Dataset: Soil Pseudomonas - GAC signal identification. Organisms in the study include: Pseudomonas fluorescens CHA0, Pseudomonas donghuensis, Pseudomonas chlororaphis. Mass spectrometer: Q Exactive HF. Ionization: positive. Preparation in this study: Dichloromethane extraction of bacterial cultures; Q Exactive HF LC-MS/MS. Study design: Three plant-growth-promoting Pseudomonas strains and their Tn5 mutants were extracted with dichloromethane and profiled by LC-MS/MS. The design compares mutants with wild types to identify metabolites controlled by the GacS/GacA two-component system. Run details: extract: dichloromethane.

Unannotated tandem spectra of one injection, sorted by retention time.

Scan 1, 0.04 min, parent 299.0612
Ion m/z	height
73.0471	14
91.0579	24
93.0544	8
105.0727	4
227.0394	14
267.0184	11
268.9964	39
282.1622	4
283.0478	16
284.0296	5
284.8787	5
285.0278	100
299.0623	9

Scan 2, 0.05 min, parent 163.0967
Ion m/z	height
73.0473	32
75.0266	4
91.0577	100
93.0370	9
105.0700	3
109.0678	1
114.0733	1
121.0649	3
123.0809	2
135.0803	2
149.0448	10
163.0966	1

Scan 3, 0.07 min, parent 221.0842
Ion m/z	height
57.0705	1
61.0111	1
73.0473	40
75.0266	2
91.0577	100
93.0370	1
109.1009	1
111.0809	1
114.0732	2
121.0650	2
137.0961	1
153.0908	1
175.1480	2
193.1582	1
206.1628	2
207.0332	1
221.0849	10

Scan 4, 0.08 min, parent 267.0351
Ion m/z	height
73.0473	56
87.1030	8
91.0576	100
224.9404	12
227.0193	10
229.0008	28
252.9834	25
265.0201	15

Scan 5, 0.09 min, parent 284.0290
Ion m/z	height
72.0176	12
91.0577	35
194.9761	15
219.2785	36
269.9775	100
270.0014	30

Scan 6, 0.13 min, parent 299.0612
Ion m/z	height
50.0174	4
52.0237	4
73.0473	11
91.0580	30
93.0546	11
113.9479	5
225.0429	7
227.0413	9
267.0199	5
268.9959	35
283.0505	23
284.0315	6
285.0275	100
299.0604	8

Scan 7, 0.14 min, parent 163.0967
Ion m/z	height
73.0473	30
75.0266	3
91.0577	100
93.0370	9
105.0698	2
109.0682	1
121.0644	2
123.0806	2
135.0807	2
149.0447	10

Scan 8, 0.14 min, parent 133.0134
Ion m/z	height
76.9581	3
88.0219	100
91.0544	3
96.0163	3
97.1365	3
105.0699	17
118.0755	3

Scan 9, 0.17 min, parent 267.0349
Ion m/z	height
73.0474	45
91.0576	100
224.8516	14
227.0215	10
229.0013	27
247.0133	10
252.9833	11
265.0202	14
267.0326	11

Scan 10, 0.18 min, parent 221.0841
Ion m/z	height
57.0705	2
73.0473	40
91.0577	100
93.0369	2
111.0806	2
114.0732	1
121.0649	2
137.0957	1
193.1587	1
206.1619	1
207.0327	1
221.0850	9

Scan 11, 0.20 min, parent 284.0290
Ion m/z	height
63.9195	17
73.0472	17
91.0580	38
114.8765	15
267.9989	25
269.9780	100
270.0021	33

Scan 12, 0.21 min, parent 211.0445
Ion m/z	height
51.0457	61
70.0656	85
86.0969	77
113.9635	70
144.9610	68
150.0365	56
205.9277	100

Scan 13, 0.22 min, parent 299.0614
Ion m/z	height
73.0472	17
91.0576	30
119.9233	9
221.0738	21
221.1028	13
268.9969	31
283.0269	15
285.0273	95
299.0605	100

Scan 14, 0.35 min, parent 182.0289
Ion m/z	height
80.9454	5
98.9557	2
116.9662	17
122.0458	1
123.0540	1
130.9818	25
131.9536	2
144.9612	2
144.9973	15
154.9818	2
156.9975	8
159.0130	100
175.0076	4
182.0281	2

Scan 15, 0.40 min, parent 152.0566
Ion m/z	height
107.9600	22
152.0567	100

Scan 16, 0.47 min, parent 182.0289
Ion m/z	height
50.0513	1
66.9519	1
70.0652	2
80.9453	5
116.9662	16
130.9818	20
144.9972	14
156.9971	6
159.0130	100
166.9849	2
168.0125	2
175.0076	3

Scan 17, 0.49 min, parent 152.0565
Ion m/z	height
107.9597	10
128.9874	5
137.0327	4
152.0568	100

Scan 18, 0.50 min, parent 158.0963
Ion m/z	height
55.9350	3
57.0342	1
72.0814	7
74.0605	2
78.9975	9
90.9478	1
95.0495	2
97.0079	35
106.9921	22
113.0599	7
116.0709	1
125.0025	97
128.9506	2
130.0652	2
143.0129	1
146.9608	3
148.0181	2
153.9558	1
158.0963	100

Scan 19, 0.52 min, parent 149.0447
Ion m/z	height
73.0474	52
75.0266	30
91.0579	100
93.0367	46
121.0283	34
121.0383	10
149.0452	55

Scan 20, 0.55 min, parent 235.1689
Ion m/z	height
57.0705	40
116.0674	4
120.0809	5
179.1069	30
235.1689	100

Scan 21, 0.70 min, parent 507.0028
Ion m/z	height
218.7898	18
303.3235	11
342.9922	44
370.9879	11
385.9749	7
392.3948	5
507.0043	100

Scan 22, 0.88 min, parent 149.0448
Ion m/z	height
73.0473	48
75.0267	28
91.0576	100
93.0370	65
93.0699	11
109.9521	10
121.0284	41
149.0449	66

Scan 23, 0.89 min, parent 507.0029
Ion m/z	height
224.9785	4
306.7800	3
342.9922	39
370.9876	12
371.4084	3
507.0034	100

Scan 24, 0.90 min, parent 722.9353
Ion m/z	height
224.9798	10
360.9077	22
416.8986	15
433.9016	15
434.9088	94
452.9190	100
519.6599	5
539.6516	5
568.9095	42
586.9156	14

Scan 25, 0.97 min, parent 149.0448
Ion m/z	height
65.0389	17
73.0474	43
75.0266	29
79.0550	11
91.0579	100
93.0370	49
111.0453	10
121.0282	36
121.0382	10
133.9566	9
149.0443	43

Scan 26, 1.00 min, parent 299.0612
Ion m/z	height
73.0473	6
73.0709	5
82.9943	5
91.0577	13
109.0949	5
210.0723	6
268.9951	11
274.1316	5
281.0511	8
283.0293	15
285.0282	29
299.0614	100

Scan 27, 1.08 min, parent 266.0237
Ion m/z	height
84.0246	4
199.0181	35
215.0127	27
243.0078	100

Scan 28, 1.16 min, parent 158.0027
Ion m/z	height
57.0343	1
72.0814	7
74.0604	1
78.9976	9
95.0495	2
97.0079	36
106.9921	21
113.0600	7
116.0706	1
125.0025	100
148.0180	2

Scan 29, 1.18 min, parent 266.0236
Ion m/z	height
54.6054	4
76.6143	4
199.0179	35
206.4402	4
215.0128	22
222.4475	5
222.4703	8
243.0077	100

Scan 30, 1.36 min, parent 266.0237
Ion m/z	height
67.0059	4
141.0523	4
163.9936	4
199.0182	42
215.0132	23
224.9700	7
242.9820	6
243.0078	100
243.0315	2

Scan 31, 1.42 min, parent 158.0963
Ion m/z	height
55.9351	6
57.0341	1
72.0814	8
72.9374	1
74.0606	1
78.9977	7
95.0492	2
97.0079	36
102.0916	1
106.9922	22
113.0600	6
125.0025	98
128.9504	2
130.0654	1
135.9451	1
146.9613	4
148.0181	2
153.9559	3
158.0963	100

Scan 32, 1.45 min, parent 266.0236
Ion m/z	height
69.8861	4
105.0919	5
199.0181	44
215.0127	22
224.9679	7
243.0077	100
251.1183	4

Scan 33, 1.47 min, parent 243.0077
Ion m/z	height
50.8991	7
129.0647	6
170.0665	6
182.0711	7
199.0187	37
215.0118	28
215.1191	5
224.8727	11
243.0078	100

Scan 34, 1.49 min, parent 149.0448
Ion m/z	height
65.0392	14
73.0472	38
75.0268	29
91.0578	100
93.0372	40
121.0284	29
149.0446	54

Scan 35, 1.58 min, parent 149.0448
Ion m/z	height
56.9217	9
65.0394	11
73.0473	49
75.0267	27
91.0579	100
93.0372	66
121.0286	31
149.0445	60

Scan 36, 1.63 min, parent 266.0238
Ion m/z	height
51.7005	5
64.6950	6
70.6449	4
121.8065	4
192.3523	5
199.0179	43
215.0125	27
243.0077	100

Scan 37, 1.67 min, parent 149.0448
Ion m/z	height
65.0389	9
73.0473	43
75.0268	30
91.0579	100
93.0371	58
108.0988	9
121.0290	39
121.0384	11
149.0445	53

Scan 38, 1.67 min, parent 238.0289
Ion m/z	height
124.0496	2
156.1190	2
167.0800	36
181.1445	7
206.2298	2
215.0128	100
215.0369	3
224.9747	4

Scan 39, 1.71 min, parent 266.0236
Ion m/z	height
70.1041	4
77.9954	5
84.9076	6
199.0181	39
215.0133	26
221.7428	7
243.0079	100

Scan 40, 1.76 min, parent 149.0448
Ion m/z	height
73.0474	55
75.0266	37
91.0577	100
93.0370	72
93.0698	12
121.0286	38
121.0387	11
149.0449	59
